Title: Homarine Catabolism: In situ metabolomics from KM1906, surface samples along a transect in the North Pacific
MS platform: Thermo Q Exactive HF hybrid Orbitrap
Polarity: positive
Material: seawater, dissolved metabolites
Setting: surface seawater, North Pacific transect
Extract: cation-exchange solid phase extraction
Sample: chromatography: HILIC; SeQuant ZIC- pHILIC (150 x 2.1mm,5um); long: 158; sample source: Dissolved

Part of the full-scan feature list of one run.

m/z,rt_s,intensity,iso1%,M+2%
279.903,782,3.1e4,-,-
156.991,782,1.9e4,-,-
174.112,782,1.6e4,-,-
329.280,782,1.6e4,-,-
208.934,782,1.5e4,-,-
315.920,783,2.9e4,-,-
314.886,783,1.5e4,-,-
230.248,784,1.7e4,-,-
362.928,784,1.6e4,-,-
202.180,784,1.5e4,-,-
186.952,784,1.5e4,-,-
252.046,784,1.5e4,-,-
96.958,785,5.2e4,-,-
97.051,785,1.7e4,-,-
136.076,785,1.6e4,-,-
108.045,785,1.5e4,-,-
144.081,785,1.5e4,-,-
164.921,785,1.4e4,-,-
96.056,785,4.6e4,-,-
85.051,785,3.8e4,-,-
556.842,785,3.0e4,-,-
149.117,785,1.7e4,-,-
390.964,786,3.2e4,-,-
420.332,786,2.4e4,-,-
383.876,786,1.8e4,-,-
416.373,786,1.8e4,-,-
106.065,786,1.7e4,-,-
70.041,787,2.0e4,-,-
107.061,787,1.9e4,-,-
166.064,787,1.9e4,-,-
140.126,787,1.7e4,-,-
368.097,787,1.6e4,-,-
102.067,787,1.5e4,-,-
322.867,788,2.1e4,-,-
228.105,788,1.6e4,-,-
212.033,788,1.5e4,-,-
139.988,788,1.5e4,-,-
477.869,789,2.3e4,-,-
185.117,789,1.8e4,-,-
137.096,789,1.5e4,-,-
220.932,789,1.5e4,-,-
77.039,790,3.2e4,-,-
113.046,790,1.7e4,-,-
129.091,790,1.7e4,-,-
121.101,790,1.6e4,-,-
256.165,790,1.6e4,-,-
97.084,790,1.5e4,-,-
344.892,791,1.9e4,-,-
96.053,791,1.5e4,-,-
334.090,791,1.5e4,-,-
303.903,791,1.4e4,-,-
304.899,792,3.5e4,-,-
479.864,792,3.0e4,-,-
268.893,792,2.6e4,-,-
261.143,792,1.9e4,-,-
89.060,792,1.8e4,-,-
127.112,792,1.8e4,-,-
117.066,792,1.7e4,-,-
252.045,792,1.6e4,-,-
111.117,792,1.5e4,-,-
182.027,792,1.4e4,-,-
458.913,793,1.6e4,-,-
553.870,794,1.6e4,-,-
136.062,794,1.6e4,-,-
212.165,794,1.4e4,-,-
101.079,795,1.5e4,-,-
215.164,796,1.5e4,-,-
295.973,796,1.5e4,-,-
170.118,797,1.7e4,-,-
402.884,798,4.4e4,-,-
78.956,798,3.4e4,-,-
660.816,798,1.9e4,-,-
156.077,798,1.7e4,-,-
157.074,798,1.5e4,-,-
170.154,798,1.5e4,-,-
202.922,799,7.1e4,-,-
480.862,799,2.2e4,-,-
186.952,799,1.5e4,-,-
203.956,800,4.8e4,-,-
552.871,800,3.8e4,-,-
278.995,800,1.7e4,-,-
329.280,800,1.5e4,-,-
116.082,800,1.4e4,-,-
298.909,800,1.4e4,-,-
401.887,800,6.6e4,-,-
397.915,800,4.3e4,-,-
218.009,800,2.3e4,-,-
183.102,800,2.0e4,-,-
129.957,800,1.7e4,-,-
375.887,800,1.5e4,-,-
195.088,800,1.5e4,-,-
274.931,801,1.7e4,-,-
211.169,801,1.6e4,-,-
100.040,801,1.5e4,-,-
72.045,801,1.4e4,-,-
222.964,802,4.4e4,-,-
122.006,802,3.3e4,-,-
227.270,802,2.0e4,-,-
504.861,802,1.7e4,-,-
60.058,803,5.2e4,-,-
153.127,803,1.6e4,-,-
200.982,804,5.1e4,-,-
88.022,804,1.5e4,-,-
140.107,804,1.5e4,-,-
261.143,804,1.4e4,-,-
244.946,805,2.1e4,-,-
547.915,805,1.9e4,-,-
574.853,805,1.6e4,-,-
398.913,806,3.7e4,-,-
172.097,806,1.6e4,-,-
120.972,807,2.3e4,-,-
77.039,808,3.9e4,-,-
363.002,808,1.6e4,-,-
469.938,809,5.9e4,-,-
210.196,809,2.0e4,-,-
151.097,809,1.7e4,-,-
150.091,809,1.7e4,-,-
117.139,809,1.7e4,-,-
399.891,810,6.6e4,-,-
321.914,810,2.3e4,-,-
142.996,810,1.8e4,-,-
620.780,811,1.6e4,-,-
212.212,811,1.5e4,-,-
482.836,812,2.7e4,-,-
367.957,812,1.6e4,-,-
158.096,812,1.5e4,-,-
140.143,813,1.8e4,-,-
166.064,813,1.4e4,-,-
360.180,814,1.5e4,-,-
582.839,814,2.7e4,-,-
274.931,814,1.7e4,-,-
404.859,815,1.8e4,-,-
124.041,815,1.8e4,-,-
169.086,815,1.6e4,-,-
382.877,816,7.0e4,-,-
186.944,816,3.1e4,-,-
476.891,816,2.3e4,-,-
416.861,816,1.9e4,-,-
656.845,816,1.5e4,-,-
130.065,816,1.5e4,-,-
506.853,816,1.5e4,-,-
183.160,817,1.5e4,-,-
596.878,818,2.2e4,-,-
678.826,818,1.6e4,-,-
422.869,819,4.3e4,-,-
473.897,819,2.3e4,-,-
502.881,819,2.2e4,-,-
604.820,819,1.6e4,-,-
246.099,822,1.9e4,-,-
423.869,822,1.5e4,-,-
60.058,823,4.8e4,-,-
578.868,823,2.2e4,-,-
395.919,824,4.5e4,-,-
457.880,824,2.8e4,-,-
518.901,824,2.5e4,-,-
308.939,825,2.7e4,-,-
602.881,825,2.6e4,-,-
106.972,825,2.2e4,-,-
393.957,825,1.9e4,-,-
147.080,825,1.5e4,-,-
77.039,826,2.9e4,-,-
440.906,826,2.1e4,-,-
244.933,826,1.9e4,-,-
117.102,826,1.8e4,-,-
109.076,826,1.8e4,-,-
138.091,827,1.7e4,-,-
248.960,827,1.4e4,-,-
313.983,828,3.0e4,-,-
270.040,828,2.7e4,-,-
369.135,828,2.5e4,-,-
158.096,828,1.5e4,-,-
105.070,828,1.5e4,-,-
105.074,829,4.8e4,-,-
470.939,829,3.8e4,-,-
137.057,829,3.3e4,-,-
524.904,829,3.0e4,-,-
97.051,829,2.2e4,-,-
153.077,829,1.9e4,-,-
70.041,829,1.8e4,-,-
284.294,829,1.7e4,-,-
106.065,829,1.7e4,-,-
261.143,829,1.5e4,-,-
153.127,829,1.5e4,-,-
140.107,829,1.5e4,-,-
96.056,830,4.2e4,-,-
120.056,830,4.2e4,-,-
85.051,830,3.8e4,-,-
69.045,830,3.4e4,-,-
542.914,830,2.6e4,-,-
159.022,830,2.2e4,-,-
107.061,830,2.1e4,-,-
262.938,830,2.1e4,-,-
113.046,830,2.0e4,-,-
136.062,830,1.9e4,-,-
227.265,830,1.9e4,-,-
364.935,830,1.7e4,-,-
364.027,830,2.6e4,-,-
170.154,830,1.9e4,-,-
387.938,830,1.7e4,-,-
136.076,830,1.7e4,-,-
315.300,830,1.6e4,-,-
88.022,830,1.5e4,-,-
286.957,831,2.7e4,-,-
112.095,831,2.1e4,-,-
110.060,831,1.9e4,-,-
642.873,831,1.8e4,-,-
268.947,832,6.3e4,-,-
295.973,832,1.5e4,-,-
309.973,833,2.3e4,-,-
124.051,833,1.9e4,-,-
468.942,833,1.7e4,-,-
108.045,833,1.6e4,-,-
60.058,834,5.2e4,-,-
318.939,834,4.2e4,-,-
362.928,834,2.2e4,-,-
321.967,834,1.7e4,-,-
175.054,834,1.7e4,-,-
230.248,834,1.6e4,-,-
360.180,834,1.6e4,-,-
354.051,835,1.7e4,-,-
151.096,835,1.6e4,-,-
100.040,836,1.9e4,-,-
344.892,836,1.6e4,-,-
158.117,837,1.4e4,-,-
60.058,838,5.0e4,-,-
500.890,838,2.3e4,-,-
522.872,838,2.0e4,-,-
230.175,838,1.8e4,-,-
220.925,839,4.1e4,-,-
600.849,839,1.9e4,-,-
125.082,839,1.8e4,-,-
356.280,839,1.6e4,-,-
144.081,840,1.8e4,-,-
364.867,840,1.5e4,-,-
100.051,840,1.5e4,-,-
656.845,840,1.5e4,-,-
140.126,842,1.6e4,-,-
477.869,842,1.5e4,-,-
298.902,842,1.4e4,-,-
77.039,843,3.8e4,-,-
157.122,843,1.6e4,-,-
179.064,843,1.5e4,-,-
142.948,844,3.8e4,-,-
156.948,844,3.1e4,-,-
164.930,844,2.5e4,-,-
153.127,844,1.8e4,-,-
480.861,844,1.5e4,-,-
242.907,844,1.4e4,-,-
460.854,844,2.2e4,-,-
274.932,844,1.7e4,-,-
252.144,844,1.6e4,-,-
212.165,844,1.6e4,-,-
134.966,845,3.7e4,-,-
272.143,845,2.1e4,-,-
435.951,845,1.7e4,-,-
111.117,845,1.6e4,-,-
392.960,846,3.2e4,-,-
200.968,846,1.5e4,-,-
416.862,846,1.5e4,-,-
360.867,847,1.5e4,-,-
384.403,848,1.9e4,-,-
270.885,848,1.5e4,-,-
129.091,849,1.9e4,-,-
456.883,850,2.9e4,-,-
520.837,850,2.7e4,-,-
357.098,850,2.2e4,-,-
166.916,850,2.0e4,-,-
208.934,850,1.7e4,-,-
420.877,851,5.2e4,29,-
204.913,851,4.9e4,-,-
239.922,851,3.9e4,-,-
442.860,851,2.4e4,-,-
576.833,851,2.3e4,-,-
195.088,851,1.6e4,-,-
640.787,851,1.6e4,-,-
238.888,851,1.5e4,-,-
166.064,851,1.5e4,-,-
342.900,852,3.2e4,-,-
180.894,852,3.0e4,-,-
184.949,852,2.2e4,-,-
338.885,852,2.1e4,-,-
158.118,852,1.7e4,-,-
101.079,852,1.7e4,-,-
256.165,852,1.5e4,-,-
378.905,853,5.0e4,-,-
358.201,853,2.0e4,-,-
306.852,853,1.6e4,-,-
284.870,854,5.4e4,-,-
498.855,854,5.4e4,30,-
218.975,854,4.1e4,-,-
373.950,854,3.4e4,-,-
144.934,854,3.2e4,-,-
520.356,854,2.8e4,-,-
244.024,854,2.7e4,-,-
224.979,854,2.4e4,-,-
354.051,854,2.1e4,-,-
451.927,854,1.7e4,-,-
121.076,854,1.4e4,-,-
240.956,855,4.7e4,-,-
300.928,855,3.6e4,-,-
319.879,855,2.0e4,-,-
214.984,855,1.6e4,-,-
377.909,855,1.5e4,-,-
249.185,855,1.5e4,-,-
260.001,856,7.2e4,-,-
278.862,856,4.6e4,-,-
540.826,856,1.6e4,-,-
170.118,856,1.6e4,-,-
285.964,857,6.3e4,-,-
340.865,857,5.0e4,-,-
158.912,857,3.5e4,-,-
460.814,857,2.3e4,-,-
398.811,857,2.2e4,-,-
264.884,859,3.5e4,-,-
335.910,859,2.3e4,-,-
417.846,859,2.2e4,-,-
174.112,859,1.8e4,-,-
223.977,859,5.8e4,-,-
259.928,859,2.8e4,-,-
486.859,859,2.6e4,-,-
402.867,859,2.3e4,-,-
455.859,859,2.1e4,-,-
401.870,859,1.8e4,-,-
535.872,859,1.5e4,-,-
173.081,859,1.4e4,-,-
367.971,860,6.8e4,-,-
377.882,860,4.9e4,-,-
261.942,860,2.5e4,-,-
450.904,860,2.4e4,-,-
497.831,860,2.3e4,-,-
375.929,860,2.2e4,-,-
66.035,860,1.7e4,-,-
157.122,860,1.6e4,-,-
156.102,860,1.6e4,-,-
295.917,860,1.6e4,-,-
330.954,860,1.6e4,-,-
727.818,860,1.5e4,-,-
462.146,860,1.5e4,-,-
235.950,861,5.9e4,-,-
602.914,861,4.8e4,-,-
179.010,861,4.4e4,-,-
717.908,861,3.7e4,-,-
333.968,861,2.6e4,-,-
412.891,861,2.5e4,-,-
195.122,861,1.8e4,-,-
172.097,861,1.7e4,-,-
597.959,863,5.1e4,-,-
722.863,863,2.2e4,-,-
371.865,863,1.8e4,-,-
707.998,863,1.6e4,-,-
487.920,864,6.1e4,-,-
482.965,864,5.6e4,-,-
230.995,864,4.7e4,-,-
292.942,864,3.6e4,-,-
712.952,864,3.3e4,-,-
593.003,864,3.1e4,-,-
832.903,864,2.1e4,-,-
380.885,864,1.8e4,-,-
97.016,864,1.8e4,-,-
281.008,864,1.8e4,-,-
254.973,864,1.6e4,-,-
241.003,864,1.6e4,-,-
596.897,864,1.5e4,-,-
166.014,865,5.5e4,-,-
363.015,865,3.8e4,-,-
478.010,865,2.6e4,-,-
481.903,865,2.4e4,-,-
492.876,866,3.8e4,-,-
193.002,866,2.3e4,-,-
612.825,866,2.1e4,-,-
445.948,866,2.0e4,-,-
161.059,866,1.7e4,-,-
164.971,866,1.6e4,-,-
140.126,866,1.6e4,-,-
716.846,866,1.5e4,-,-
355.900,866,1.5e4,-,-
240.906,867,6.0e4,-,-
251.991,867,5.6e4,-,-
607.870,867,3.8e4,-,-
338.924,867,3.2e4,-,-
105.034,867,2.7e4,-,-
105.070,867,1.8e4,-,-
209.154,867,1.6e4,-,-
215.961,867,1.6e4,-,-
491.814,867,1.4e4,-,-
405.913,868,2.7e4,-,-
366.909,868,2.4e4,-,-
243.992,868,1.7e4,-,-
354.026,868,1.7e4,-,-
159.065,868,1.7e4,-,-
120.957,868,1.6e4,-,-
121.076,868,1.5e4,-,-
502.787,869,2.4e4,-,-
303.914,869,1.8e4,-,-
124.041,869,1.7e4,-,-
93.070,870,1.7e4,-,-
261.143,870,1.6e4,-,-
130.159,871,6.8e4,-,-
297.897,871,2.5e4,-,-
404.819,871,2.5e4,-,-
